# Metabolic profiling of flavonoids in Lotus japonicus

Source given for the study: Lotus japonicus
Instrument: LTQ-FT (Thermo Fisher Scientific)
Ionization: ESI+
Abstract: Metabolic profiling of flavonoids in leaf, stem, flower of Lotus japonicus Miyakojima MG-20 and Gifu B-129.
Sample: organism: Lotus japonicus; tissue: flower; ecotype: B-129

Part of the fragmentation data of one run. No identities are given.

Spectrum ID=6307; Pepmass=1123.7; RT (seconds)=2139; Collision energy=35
| MZ | Rel. Int. |
| ---: | ---: |
| 863.4 | 4 |
| 994.6 | 7 |
| 995.6 | 5 |
| 1037.6 | 4 |
| 1065.6 | 100 |
| 1066.6 | 61 |
| 1067.6 | 19 |
| 1095.6 | 4 |
| 1096.6 | 2 |
| 1105.6 | 23 |
| 1106.7 | 16 |
| 1107.6 | 5 |

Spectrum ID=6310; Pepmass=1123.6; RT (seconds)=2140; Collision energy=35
| MZ | Rel. Int. |
| ---: | ---: |
| 863.6 | 3 |
| 994.6 | 6 |
| 995.5 | 5 |
| 1038.6 | 2 |
| 1065.6 | 100 |
| 1066.7 | 61 |
| 1067.8 | 19 |
| 1095.7 | 2 |
| 1105.7 | 25 |
| 1106.6 | 15 |
| 1107.7 | 5 |

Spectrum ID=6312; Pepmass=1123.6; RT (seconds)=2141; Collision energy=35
| MZ | Rel. Int. |
| ---: | ---: |
| 863.5 | 2 |
| 994.6 | 7 |
| 995.6 | 5 |
| 1037.7 | 4 |
| 1038.6 | 2 |
| 1065.6 | 100 |
| 1066.6 | 60 |
| 1067.7 | 19 |
| 1095.6 | 4 |
| 1096.6 | 2 |
| 1105.6 | 23 |
| 1106.7 | 17 |
| 1107.8 | 4 |

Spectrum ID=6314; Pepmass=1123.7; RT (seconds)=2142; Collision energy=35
| MZ | Rel. Int. |
| ---: | ---: |
| 863.5 | 3 |
| 994.6 | 6 |
| 995.5 | 5 |
| 1037.6 | 4 |
| 1038.6 | 3 |
| 1065.6 | 100 |
| 1066.6 | 64 |
| 1067.6 | 19 |
| 1095.6 | 4 |
| 1105.7 | 27 |
| 1106.6 | 14 |
| 1107.6 | 5 |

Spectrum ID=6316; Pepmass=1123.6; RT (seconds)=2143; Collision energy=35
| MZ | Rel. Int. |
| ---: | ---: |
| 863.5 | 3 |
| 994.6 | 8 |
| 995.6 | 4 |
| 1037.7 | 4 |
| 1038.6 | 3 |
| 1065.7 | 100 |
| 1066.7 | 64 |
| 1067.7 | 16 |
| 1095.6 | 3 |
| 1096.7 | 3 |
| 1105.7 | 24 |
| 1106.7 | 15 |
| 1107.8 | 5 |

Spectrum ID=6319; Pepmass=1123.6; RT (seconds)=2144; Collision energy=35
| MZ | Rel. Int. |
| ---: | ---: |
| 863.4 | 2 |
| 898.6 | 2 |
| 994.6 | 7 |
| 995.6 | 5 |
| 1037.6 | 3 |
| 1038.6 | 2 |
| 1065.6 | 100 |
| 1066.6 | 56 |
| 1067.7 | 19 |
| 1095.6 | 4 |
| 1105.6 | 22 |
| 1106.7 | 14 |
| 1107.6 | 4 |

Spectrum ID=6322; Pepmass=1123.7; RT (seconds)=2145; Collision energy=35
| MZ | Rel. Int. |
| ---: | ---: |
| 863.4 | 3 |
| 994.5 | 8 |
| 995.6 | 4 |
| 1037.5 | 3 |
| 1038.6 | 3 |
| 1065.6 | 100 |
| 1066.7 | 66 |
| 1067.8 | 18 |
| 1095.6 | 4 |
| 1096.7 | 2 |
| 1105.6 | 26 |
| 1106.6 | 15 |
| 1107.8 | 5 |

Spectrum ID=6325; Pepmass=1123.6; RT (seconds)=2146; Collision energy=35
| MZ | Rel. Int. |
| ---: | ---: |
| 863.7 | 3 |
| 898.5 | 2 |
| 994.6 | 7 |
| 995.6 | 4 |
| 1037.7 | 3 |
| 1038.6 | 3 |
| 1065.6 | 100 |
| 1066.6 | 56 |
| 1067.7 | 19 |
| 1095.6 | 4 |
| 1105.7 | 24 |
| 1106.7 | 17 |
| 1107.7 | 5 |

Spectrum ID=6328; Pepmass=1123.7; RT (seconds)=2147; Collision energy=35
| MZ | Rel. Int. |
| ---: | ---: |
| 863.3 | 3 |
| 898.6 | 2 |
| 994.6 | 7 |
| 995.6 | 4 |
| 1037.7 | 4 |
| 1038.6 | 2 |
| 1065.7 | 100 |
| 1066.6 | 63 |
| 1067.6 | 19 |
| 1095.6 | 4 |
| 1096.7 | 2 |
| 1105.7 | 24 |
| 1106.6 | 15 |
| 1107.6 | 5 |

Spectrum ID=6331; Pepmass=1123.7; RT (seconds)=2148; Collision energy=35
| MZ | Rel. Int. |
| ---: | ---: |
| 863.4 | 3 |
| 898.5 | 2 |
| 994.7 | 6 |
| 995.6 | 5 |
| 1037.7 | 5 |
| 1038.7 | 2 |
| 1065.6 | 100 |
| 1066.7 | 60 |
| 1067.7 | 17 |
| 1095.7 | 4 |
| 1096.8 | 2 |
| 1105.7 | 25 |
| 1106.6 | 17 |
| 1107.6 | 5 |

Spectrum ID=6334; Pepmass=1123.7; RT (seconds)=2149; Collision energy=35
| MZ | Rel. Int. |
| ---: | ---: |
| 863.6 | 3 |
| 898.4 | 2 |
| 994.6 | 7 |
| 995.6 | 5 |
| 1037.8 | 3 |
| 1038.7 | 3 |
| 1065.7 | 100 |
| 1066.6 | 54 |
| 1067.6 | 19 |
| 1095.7 | 4 |
| 1096.7 | 2 |
| 1105.7 | 21 |
| 1106.7 | 12 |
| 1107.7 | 5 |

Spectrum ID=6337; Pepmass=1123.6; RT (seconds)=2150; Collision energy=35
| MZ | Rel. Int. |
| ---: | ---: |
| 863.4 | 3 |
| 948.7 | 3 |
| 994.5 | 9 |
| 995.6 | 5 |
| 1037.7 | 3 |
| 1038.7 | 3 |
| 1065.7 | 100 |
| 1066.6 | 58 |
| 1067.7 | 18 |
| 1095.6 | 4 |
| 1105.6 | 19 |
| 1106.6 | 15 |
| 1107.8 | 5 |

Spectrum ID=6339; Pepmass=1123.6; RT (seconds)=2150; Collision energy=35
| MZ | Rel. Int. |
| ---: | ---: |
| 863.5 | 3 |
| 898.6 | 2 |
| 994.5 | 8 |
| 995.6 | 4 |
| 1037.6 | 3 |
| 1038.7 | 2 |
| 1065.6 | 100 |
| 1066.6 | 60 |
| 1067.7 | 19 |
| 1095.6 | 3 |
| 1096.7 | 2 |
| 1105.6 | 23 |
| 1106.7 | 14 |
| 1107.8 | 5 |

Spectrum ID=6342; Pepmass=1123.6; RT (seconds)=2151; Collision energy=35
| MZ | Rel. Int. |
| ---: | ---: |
| 863.4 | 3 |
| 994.6 | 7 |
| 995.6 | 5 |
| 1037.6 | 4 |
| 1038.7 | 3 |
| 1065.6 | 100 |
| 1066.6 | 57 |
| 1067.7 | 20 |
| 1095.6 | 4 |
| 1096.6 | 3 |
| 1105.6 | 24 |
| 1106.6 | 15 |
| 1107.8 | 6 |

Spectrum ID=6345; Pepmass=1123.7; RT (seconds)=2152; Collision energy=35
| MZ | Rel. Int. |
| ---: | ---: |
| 863.5 | 3 |
| 994.5 | 8 |
| 995.6 | 5 |
| 1037.7 | 4 |
| 1038.6 | 3 |
| 1061.9 | 2 |
| 1065.6 | 100 |
| 1066.7 | 62 |
| 1067.7 | 19 |
| 1095.6 | 4 |
| 1096.7 | 3 |
| 1105.7 | 26 |
| 1106.7 | 15 |
| 1107.7 | 5 |

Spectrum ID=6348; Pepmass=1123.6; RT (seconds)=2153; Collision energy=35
| MZ | Rel. Int. |
| ---: | ---: |
| 994.6 | 6 |
| 995.6 | 4 |
| 1037.8 | 4 |
| 1038.7 | 2 |
| 1065.6 | 100 |
| 1066.7 | 60 |
| 1067.7 | 17 |
| 1095.6 | 3 |
| 1096.8 | 3 |
| 1105.7 | 21 |
| 1106.7 | 15 |
| 1107.7 | 4 |

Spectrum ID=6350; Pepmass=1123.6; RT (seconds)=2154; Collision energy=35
| MZ | Rel. Int. |
| ---: | ---: |
| 863.5 | 2 |
| 898.5 | 2 |
| 994.6 | 8 |
| 995.6 | 5 |
| 1037.6 | 3 |
| 1038.6 | 2 |
| 1065.7 | 100 |
| 1066.6 | 57 |
| 1067.6 | 17 |
| 1095.7 | 4 |
| 1105.6 | 24 |
| 1106.7 | 16 |
| 1107.7 | 5 |

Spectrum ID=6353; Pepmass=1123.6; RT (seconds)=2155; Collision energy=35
| MZ | Rel. Int. |
| ---: | ---: |
| 863.5 | 3 |
| 864.6 | 2 |
| 994.6 | 8 |
| 995.7 | 5 |
| 1037.7 | 3 |
| 1038.7 | 2 |
| 1065.7 | 100 |
| 1066.6 | 66 |
| 1067.6 | 21 |
| 1095.7 | 4 |
| 1096.6 | 2 |
| 1105.7 | 26 |
| 1106.6 | 15 |
| 1107.7 | 5 |

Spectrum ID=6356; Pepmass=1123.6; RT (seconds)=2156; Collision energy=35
| MZ | Rel. Int. |
| ---: | ---: |
| 994.6 | 8 |
| 995.6 | 5 |
| 1037.5 | 3 |
| 1038.6 | 3 |
| 1065.6 | 100 |
| 1066.6 | 61 |
| 1067.6 | 17 |
| 1095.7 | 3 |
| 1105.7 | 25 |
| 1106.7 | 16 |
| 1107.6 | 4 |

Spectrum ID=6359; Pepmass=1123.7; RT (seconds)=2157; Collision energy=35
| MZ | Rel. Int. |
| ---: | ---: |
| 863.5 | 2 |
| 994.6 | 8 |
| 995.6 | 6 |
| 1037.6 | 4 |
| 1038.5 | 2 |
| 1065.6 | 100 |
| 1066.6 | 63 |
| 1067.6 | 19 |
| 1095.6 | 4 |
| 1096.7 | 2 |
| 1105.6 | 24 |
| 1106.7 | 14 |
| 1107.8 | 5 |

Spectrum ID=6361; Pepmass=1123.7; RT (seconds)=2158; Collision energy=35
| MZ | Rel. Int. |
| ---: | ---: |
| 863.6 | 2 |
| 994.6 | 7 |
| 995.7 | 5 |
| 1037.6 | 3 |
| 1038.7 | 3 |
| 1065.6 | 100 |
| 1066.7 | 60 |
| 1067.6 | 19 |
| 1095.6 | 4 |
| 1096.7 | 2 |
| 1105.6 | 24 |
| 1106.6 | 15 |
| 1107.7 | 6 |

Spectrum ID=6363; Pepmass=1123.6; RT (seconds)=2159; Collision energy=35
| MZ | Rel. Int. |
| ---: | ---: |
| 863.5 | 2 |
| 898.6 | 2 |
| 994.6 | 8 |
| 995.6 | 5 |
| 996.7 | 2 |
| 1037.7 | 4 |
| 1065.6 | 100 |
| 1066.6 | 68 |
| 1067.7 | 19 |
| 1095.6 | 3 |
| 1096.7 | 2 |
| 1105.6 | 25 |
| 1106.7 | 17 |
| 1107.7 | 4 |

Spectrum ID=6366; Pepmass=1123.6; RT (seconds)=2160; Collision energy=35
| MZ | Rel. Int. |
| ---: | ---: |
| 863.5 | 2 |
| 864.6 | 2 |
| 994.6 | 8 |
| 995.5 | 4 |
| 1037.6 | 4 |
| 1038.6 | 3 |
| 1065.6 | 100 |
| 1066.7 | 69 |
| 1067.6 | 17 |
| 1095.7 | 4 |
| 1096.7 | 2 |
| 1105.7 | 26 |
| 1106.7 | 17 |
| 1107.8 | 6 |

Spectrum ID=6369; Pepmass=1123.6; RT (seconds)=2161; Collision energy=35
| MZ | Rel. Int. |
| ---: | ---: |
| 863.5 | 3 |
| 948.6 | 2 |
| 994.6 | 7 |
| 995.6 | 5 |
| 1037.6 | 3 |
| 1038.6 | 3 |
| 1065.6 | 100 |
| 1066.6 | 69 |
| 1067.6 | 19 |
| 1095.6 | 4 |
| 1096.6 | 2 |
| 1105.7 | 22 |
| 1106.6 | 17 |
| 1107.7 | 5 |

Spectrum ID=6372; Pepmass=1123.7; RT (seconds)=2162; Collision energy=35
| MZ | Rel. Int. |
| ---: | ---: |
| 898.5 | 3 |
| 994.5 | 7 |
| 995.6 | 6 |
| 1037.8 | 4 |
| 1038.7 | 2 |
| 1061.6 | 2 |
| 1065.6 | 100 |
| 1066.6 | 56 |
| 1067.8 | 17 |
| 1095.6 | 2 |
| 1096.8 | 3 |
| 1105.6 | 21 |
| 1106.7 | 12 |
| 1107.7 | 5 |

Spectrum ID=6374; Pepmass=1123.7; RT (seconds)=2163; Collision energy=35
| MZ | Rel. Int. |
| ---: | ---: |
| 863.5 | 3 |
| 994.6 | 8 |
| 995.6 | 5 |
| 1037.6 | 3 |
| 1038.6 | 2 |
| 1065.6 | 100 |
| 1066.7 | 57 |
| 1067.6 | 17 |
| 1095.6 | 4 |
| 1096.6 | 2 |
| 1105.7 | 22 |
| 1106.7 | 17 |
| 1107.7 | 5 |

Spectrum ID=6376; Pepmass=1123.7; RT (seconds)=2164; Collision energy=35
| MZ | Rel. Int. |
| ---: | ---: |
| 863.4 | 2 |
| 994.6 | 7 |
| 995.6 | 4 |
| 1037.6 | 3 |
| 1038.6 | 3 |
| 1065.6 | 100 |
| 1066.6 | 63 |
| 1067.7 | 16 |
| 1095.6 | 3 |
| 1105.7 | 21 |
| 1106.7 | 16 |
| 1107.8 | 6 |

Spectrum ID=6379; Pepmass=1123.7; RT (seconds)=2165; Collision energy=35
| MZ | Rel. Int. |
| ---: | ---: |
| 863.6 | 3 |
| 994.6 | 7 |
| 995.6 | 4 |
| 1037.7 | 3 |
| 1038.6 | 3 |
| 1065.6 | 100 |
| 1066.6 | 58 |
| 1067.6 | 18 |
| 1095.6 | 3 |
| 1096.7 | 2 |
| 1105.6 | 23 |
| 1106.6 | 16 |
| 1107.8 | 5 |

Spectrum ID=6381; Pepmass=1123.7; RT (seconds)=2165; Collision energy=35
| MZ | Rel. Int. |
| ---: | ---: |
| 863.4 | 3 |
| 994.6 | 7 |
| 995.6 | 3 |
| 1037.7 | 3 |
| 1038.7 | 3 |
| 1065.6 | 100 |
| 1066.7 | 61 |
| 1067.6 | 16 |
| 1095.5 | 3 |
| 1096.6 | 3 |
| 1105.7 | 23 |
| 1106.7 | 15 |
| 1107.8 | 6 |

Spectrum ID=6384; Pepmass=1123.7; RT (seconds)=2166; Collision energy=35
| MZ | Rel. Int. |
| ---: | ---: |
| 863.4 | 4 |
| 994.5 | 6 |
| 995.6 | 5 |
| 996.6 | 2 |
| 1038.5 | 3 |
| 1065.6 | 100 |
| 1066.7 | 52 |
| 1067.7 | 20 |
| 1095.7 | 4 |
| 1105.7 | 23 |
| 1106.7 | 15 |
| 1107.8 | 6 |

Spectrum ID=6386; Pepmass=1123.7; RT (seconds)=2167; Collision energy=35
| MZ | Rel. Int. |
| ---: | ---: |
| 863.6 | 2 |
| 994.6 | 7 |
| 995.6 | 5 |
| 1037.7 | 4 |
| 1038.7 | 2 |
| 1065.6 | 100 |
| 1066.7 | 58 |
| 1067.7 | 19 |
| 1095.6 | 2 |
| 1096.6 | 3 |
| 1105.7 | 25 |
| 1106.6 | 17 |
| 1107.7 | 5 |

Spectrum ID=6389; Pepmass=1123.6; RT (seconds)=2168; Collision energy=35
| MZ | Rel. Int. |
| ---: | ---: |
| 863.5 | 2 |
| 864.6 | 2 |
| 994.6 | 6 |
| 995.6 | 4 |
| 1037.6 | 4 |
| 1038.6 | 4 |
| 1065.6 | 100 |
| 1066.6 | 59 |
| 1067.6 | 20 |
| 1095.7 | 3 |
| 1096.7 | 3 |
| 1105.7 | 24 |
| 1106.6 | 16 |
| 1107.6 | 5 |

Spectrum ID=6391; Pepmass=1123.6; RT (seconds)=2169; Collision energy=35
| MZ | Rel. Int. |
| ---: | ---: |
| 994.6 | 7 |
| 995.6 | 4 |
| 1037.6 | 4 |
| 1038.6 | 3 |
| 1065.6 | 100 |
| 1066.6 | 58 |
| 1067.7 | 15 |
| 1095.7 | 4 |
| 1096.7 | 4 |
| 1105.6 | 21 |
| 1106.6 | 14 |
| 1107.7 | 3 |

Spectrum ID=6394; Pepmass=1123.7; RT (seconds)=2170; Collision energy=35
| MZ | Rel. Int. |
| ---: | ---: |
| 994.7 | 8 |
| 995.6 | 5 |
| 1037.7 | 3 |
| 1038.7 | 3 |
| 1065.6 | 100 |
| 1066.6 | 66 |
| 1067.7 | 20 |
| 1095.6 | 4 |
| 1096.7 | 2 |
| 1105.7 | 28 |
| 1106.7 | 19 |
| 1107.7 | 5 |

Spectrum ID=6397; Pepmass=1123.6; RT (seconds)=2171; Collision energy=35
| MZ | Rel. Int. |
| ---: | ---: |
| 863.5 | 3 |
| 994.6 | 6 |
| 995.6 | 4 |
| 1037.6 | 4 |
| 1038.7 | 3 |
| 1065.6 | 100 |
| 1066.6 | 60 |
| 1067.6 | 18 |
| 1095.6 | 3 |
| 1096.8 | 3 |
| 1105.6 | 23 |
| 1106.7 | 15 |
| 1107.8 | 5 |

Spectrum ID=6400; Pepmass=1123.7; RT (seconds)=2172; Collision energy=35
| MZ | Rel. Int. |
| ---: | ---: |
| 863.5 | 2 |
| 864.6 | 2 |
| 994.6 | 7 |
| 995.6 | 3 |
| 1037.6 | 3 |
| 1038.6 | 2 |
| 1065.6 | 100 |
| 1066.6 | 58 |
| 1067.7 | 20 |
| 1095.6 | 4 |
| 1105.6 | 21 |
| 1106.7 | 15 |
| 1107.8 | 5 |

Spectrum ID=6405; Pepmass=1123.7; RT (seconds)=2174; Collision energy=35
| MZ | Rel. Int. |
| ---: | ---: |
| 863.5 | 2 |
| 994.6 | 8 |
| 995.6 | 5 |
| 1037.6 | 3 |
| 1038.6 | 2 |
| 1065.7 | 100 |
| 1066.6 | 58 |
| 1067.6 | 19 |
| 1095.6 | 4 |
| 1105.7 | 24 |
| 1106.7 | 13 |
| 1107.7 | 6 |

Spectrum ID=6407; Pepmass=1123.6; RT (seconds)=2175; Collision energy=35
| MZ | Rel. Int. |
| ---: | ---: |
| 863.5 | 2 |
| 994.6 | 7 |
| 995.7 | 3 |
| 1037.6 | 3 |
| 1038.8 | 3 |
| 1065.7 | 100 |
| 1066.6 | 61 |
| 1067.6 | 19 |
| 1095.6 | 4 |
| 1096.7 | 2 |
| 1105.6 | 22 |
| 1106.7 | 13 |
| 1107.8 | 3 |

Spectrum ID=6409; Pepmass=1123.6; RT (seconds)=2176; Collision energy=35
| MZ | Rel. Int. |
| ---: | ---: |
| 994.5 | 7 |
| 995.7 | 4 |
| 996.7 | 2 |
| 1037.7 | 3 |
| 1038.6 | 2 |
| 1065.6 | 100 |
| 1066.6 | 62 |
| 1067.7 | 17 |
| 1095.6 | 3 |
| 1096.7 | 2 |
| 1105.7 | 23 |
| 1106.6 | 13 |
| 1107.7 | 6 |

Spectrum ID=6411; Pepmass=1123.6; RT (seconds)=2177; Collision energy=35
| MZ | Rel. Int. |
| ---: | ---: |
| 863.5 | 2 |
| 994.6 | 6 |
| 995.6 | 4 |
| 1037.6 | 4 |
| 1038.7 | 3 |
| 1065.6 | 100 |
| 1066.6 | 60 |
| 1067.7 | 18 |
| 1095.7 | 4 |
| 1105.7 | 23 |
| 1106.6 | 14 |
| 1107.7 | 5 |

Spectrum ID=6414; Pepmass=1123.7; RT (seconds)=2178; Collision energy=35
| MZ | Rel. Int. |
| ---: | ---: |
| 994.6 | 8 |
| 995.7 | 4 |
| 1037.7 | 3 |
| 1065.7 | 100 |
| 1066.6 | 63 |
| 1067.6 | 19 |
| 1095.5 | 2 |
| 1096.7 | 2 |
| 1105.7 | 26 |
| 1106.7 | 16 |
| 1107.7 | 6 |

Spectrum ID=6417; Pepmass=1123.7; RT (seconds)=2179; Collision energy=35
| MZ | Rel. Int. |
| ---: | ---: |
| 863.4 | 3 |
| 994.5 | 8 |
| 995.6 | 4 |
| 1037.7 | 4 |
| 1038.7 | 3 |
| 1061.7 | 2 |
| 1065.7 | 100 |
| 1066.7 | 60 |
| 1067.6 | 18 |
| 1095.7 | 3 |
| 1096.7 | 3 |
| 1105.7 | 28 |
| 1106.7 | 15 |
| 1107.8 | 5 |

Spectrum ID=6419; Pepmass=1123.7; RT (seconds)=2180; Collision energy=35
| MZ | Rel. Int. |
| ---: | ---: |
| 898.5 | 2 |
| 994.6 | 8 |
| 995.7 | 4 |
| 1037.7 | 3 |
| 1038.7 | 3 |
| 1065.7 | 100 |
| 1066.7 | 63 |
| 1067.7 | 20 |
| 1095.7 | 4 |
| 1096.7 | 3 |
| 1105.7 | 23 |
| 1106.7 | 15 |
| 1107.6 | 4 |

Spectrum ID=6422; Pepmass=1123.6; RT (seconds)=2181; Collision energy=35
| MZ | Rel. Int. |
| ---: | ---: |
| 863.4 | 2 |
| 898.4 | 2 |
| 994.6 | 5 |
| 995.6 | 4 |
| 1037.7 | 4 |
| 1038.7 | 3 |
| 1065.6 | 100 |
| 1066.7 | 62 |
| 1067.6 | 18 |
| 1095.7 | 4 |
| 1096.6 | 2 |
| 1105.6 | 23 |
| 1106.7 | 14 |
| 1107.6 | 6 |

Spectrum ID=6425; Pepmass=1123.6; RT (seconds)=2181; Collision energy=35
| MZ | Rel. Int. |
| ---: | ---: |
| 994.7 | 8 |
| 995.6 | 3 |
| 996.6 | 2 |
| 1037.6 | 3 |
| 1038.5 | 2 |
| 1061.8 | 2 |
| 1065.7 | 100 |
| 1066.6 | 59 |
| 1067.6 | 20 |
| 1095.7 | 3 |
| 1096.7 | 2 |
| 1105.7 | 21 |
| 1106.7 | 16 |
| 1107.7 | 6 |

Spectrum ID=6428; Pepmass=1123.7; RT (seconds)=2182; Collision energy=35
| MZ | Rel. Int. |
| ---: | ---: |
| 863.5 | 3 |
| 898.6 | 2 |
| 994.6 | 8 |
| 995.6 | 5 |
| 1037.6 | 3 |
| 1038.6 | 3 |
| 1065.6 | 100 |
| 1066.7 | 57 |
| 1067.6 | 19 |
| 1095.6 | 4 |
| 1105.7 | 24 |
| 1106.6 | 16 |
| 1107.7 | 7 |

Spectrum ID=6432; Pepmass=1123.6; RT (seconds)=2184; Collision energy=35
| MZ | Rel. Int. |
| ---: | ---: |
| 863.4 | 2 |
| 994.7 | 7 |
| 995.6 | 3 |
| 1037.6 | 4 |
| 1038.8 | 2 |
| 1065.6 | 100 |
| 1066.6 | 68 |
| 1067.7 | 21 |
| 1095.6 | 5 |
| 1096.7 | 3 |
| 1105.6 | 25 |
| 1106.7 | 18 |
| 1107.6 | 4 |

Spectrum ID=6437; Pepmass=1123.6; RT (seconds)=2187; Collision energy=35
| MZ | Rel. Int. |
| ---: | ---: |
| 863.6 | 3 |
| 994.5 | 6 |
| 995.6 | 6 |
| 1037.6 | 3 |
| 1038.6 | 2 |
| 1065.6 | 100 |
| 1066.6 | 67 |
| 1067.8 | 21 |
| 1095.7 | 4 |
| 1105.7 | 20 |
| 1106.7 | 17 |
| 1107.7 | 4 |

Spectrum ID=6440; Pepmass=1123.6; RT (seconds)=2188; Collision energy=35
| MZ | Rel. Int. |
| ---: | ---: |
| 864.5 | 2 |
| 994.6 | 8 |
| 995.6 | 4 |
| 1037.6 | 3 |
| 1038.7 | 3 |
| 1065.6 | 100 |
| 1066.6 | 56 |
| 1067.6 | 17 |
| 1095.6 | 4 |
| 1096.6 | 3 |
| 1105.6 | 21 |
| 1106.6 | 14 |
| 1107.6 | 4 |

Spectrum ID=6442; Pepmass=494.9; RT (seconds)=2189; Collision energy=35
| MZ | Rel. Int. |
| ---: | ---: |
| 333.1 | 100 |

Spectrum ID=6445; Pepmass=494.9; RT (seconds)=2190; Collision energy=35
| MZ | Rel. Int. |
| ---: | ---: |
| 333.1 | 100 |

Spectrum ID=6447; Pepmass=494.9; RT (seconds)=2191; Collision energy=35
| MZ | Rel. Int. |
| ---: | ---: |
| 333.1 | 100 |
| 334.0 | 2 |

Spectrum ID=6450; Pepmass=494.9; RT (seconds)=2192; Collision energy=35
| MZ | Rel. Int. |
| ---: | ---: |
| 333.1 | 100 |

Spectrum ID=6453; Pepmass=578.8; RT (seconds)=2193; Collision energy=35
| MZ | Rel. Int. |
| ---: | ---: |
| 287.2 | 7 |
| 433.0 | 100 |

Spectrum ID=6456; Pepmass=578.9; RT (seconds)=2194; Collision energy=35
| MZ | Rel. Int. |
| ---: | ---: |
| 287.1 | 7 |
| 433.0 | 100 |

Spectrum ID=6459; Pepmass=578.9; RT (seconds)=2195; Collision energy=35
| MZ | Rel. Int. |
| ---: | ---: |
| 287.1 | 6 |
| 433.0 | 100 |

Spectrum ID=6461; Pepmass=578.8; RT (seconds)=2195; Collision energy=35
| MZ | Rel. Int. |
| ---: | ---: |
| 287.2 | 7 |
| 433.0 | 100 |

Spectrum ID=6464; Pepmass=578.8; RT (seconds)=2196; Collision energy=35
| MZ | Rel. Int. |
| ---: | ---: |
| 287.2 | 8 |
| 433.0 | 100 |

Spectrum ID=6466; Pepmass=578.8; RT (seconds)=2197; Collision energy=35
| MZ | Rel. Int. |
| ---: | ---: |
| 287.1 | 7 |
| 433.0 | 100 |

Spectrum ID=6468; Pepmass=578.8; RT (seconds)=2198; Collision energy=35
| MZ | Rel. Int. |
| ---: | ---: |
| 287.1 | 6 |
| 433.0 | 100 |
